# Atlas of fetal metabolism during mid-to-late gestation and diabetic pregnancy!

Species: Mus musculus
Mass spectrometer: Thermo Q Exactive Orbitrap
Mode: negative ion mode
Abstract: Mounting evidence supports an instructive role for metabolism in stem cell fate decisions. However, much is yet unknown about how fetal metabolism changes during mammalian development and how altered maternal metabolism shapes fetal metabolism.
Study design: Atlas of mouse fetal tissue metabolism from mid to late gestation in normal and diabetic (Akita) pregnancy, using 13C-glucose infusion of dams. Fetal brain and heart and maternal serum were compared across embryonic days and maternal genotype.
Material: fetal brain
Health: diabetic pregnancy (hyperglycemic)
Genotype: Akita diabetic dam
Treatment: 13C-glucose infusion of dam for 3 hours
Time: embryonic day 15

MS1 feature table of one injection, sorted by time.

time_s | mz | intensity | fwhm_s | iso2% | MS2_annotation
739 | 94.9792 | 1.9e6 | 59 | - |
739 | 319.0626 | 3.7e5 | 13 | - |
745 | 193.0253 | 7.9e5 | 33 | - |
745 | 192.0219 | 7.1e5 | 33 | - |
745 | 110.0231 | 3.1e5 | 12 | - |
748 | 182.9629 | 1.3e7 | 625 | - |
748 | 191.0186 | 1.7e6 | 33 | - |
748 | 128.5259 | 4.5e5 | 20 | - |
748 | 320.2152 | 4.3e5 | 16 | - |
748 | 320.1223 | 3.2e5 | 26 | - |
748 | 194.0287 | 3.2e5 | 33 | - |
748 | 320.0462 | 2.8e5 | 20 | - |
748 | 418.0385 | 2.7e5 | 23 | - |
752 | 320.0615 | 6.4e7 | 20 | 3 |
752 | 302.0510 | 1.2e7 | 20 | 3 |
752 | 159.5263 | 4.8e6 | 20 | - |
752 | 641.1303 | 2.3e6 | 16 | 10 |
752 | 240.0506 | 1.2e6 | 20 | - |
752 | 663.1132 | 9.8e5 | 20 | 10 |
752 | 216.0503 | 8.1e5 | 20 | - |
752 | 419.9866 | 6.9e5 | 20 | 4 |
752 | 146.0444 | 3.4e5 | 20 | - |
752 | 324.0749 | 3.0e5 | 20 | - |
752 | 424.0350 | 2.8e5 | 23 | - |
755 | 342.0432 | 1.3e6 | 32 | 3 | C11H13NNaO10-
772 | 194.9048 | 1.3e6 | 78 | - |
781 | 173.1032 | 3.8e6 | 26 | - |
781 | 195.0852 | 5.0e5 | 30 | - |
788 | 172.9568 | 1.5e6 | 191 | - |
812 | 94.9792 | 1.9e6 | 61 | - |
815 | 187.1189 | 5.8e5 | 28 | - |
833 | 182.9629 | 9.8e6 | 57 | - |
833 | 238.8910 | 7.6e5 | 28 | - |
839 | 94.9916 | 2.9e5 | 35 | - |
854 | 318.8572 | 5.3e5 | 25 | - |
872 | 94.9792 | 1.7e6 | 39 | - |
903 | 94.9916 | 4.3e5 | 43 | - |
924 | 94.9792 | 1.7e6 | 46 | - |
938 | 94.9913 | 4.8e5 | 14 | - |
942 | 94.9792 | 1.7e6 | 35 | - |
